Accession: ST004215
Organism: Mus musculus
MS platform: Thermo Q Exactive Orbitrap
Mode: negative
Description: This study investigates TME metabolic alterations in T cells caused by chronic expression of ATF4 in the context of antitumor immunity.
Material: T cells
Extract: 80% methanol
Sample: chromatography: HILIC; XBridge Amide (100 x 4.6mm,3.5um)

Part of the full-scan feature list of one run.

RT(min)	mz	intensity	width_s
2.04	130.1275	1.4e5	39
2.04	119.0392	4.6e4	15
2.04	132.9542	3.9e4	41
2.04	198.1135	3.3e4	34
2.04	163.0804	2.4e4	10
2.07	158.9117	4.6e4	72
2.07	143.0826	2.6e4	38
2.10	172.8300	3.4e4	7
2.10	168.8363	3.2e4	65
2.13	233.0930	2.9e4	32
2.15	175.0011	4.1e4	53
2.15	250.9815	2.3e4	12
2.15	126.9360	2.1e4	17
2.18	170.8332	5.0e4	53
2.18	241.0748	2.9e4	29
2.18	293.1252	2.8e4	43
2.18	154.0704	2.7e4	15
2.18	119.9470	2.4e4	43
2.18	286.9117	2.3e4	10
2.18	115.0037	2.1e4	9
2.21	152.0646	2.2e4	41
2.24	121.0390	5.4e4	77
2.24	146.9660	2.8e4	29
2.24	61.0198	2.3e4	14
2.27	165.0668	6.8e4	100
2.27	265.0746	6.2e4	29
2.27	185.0567	2.1e4	24
2.30	197.0930	1.2e5	61
2.30	130.1042	7.0e4	49
2.30	89.0336	5.6e4	12
2.30	184.0381	2.7e4	43
2.30	211.0917	2.4e4	24
2.30	163.0805	2.4e4	29
2.33	129.9325	1.9e5	9
2.33	88.9370	1.5e5	9
2.33	115.9411	7.5e4	15
2.33	267.0905	4.2e4	12
2.33	254.2204	2.7e4	53
2.33	129.0518	2.6e4	22
2.33	116.0860	2.6e4	56
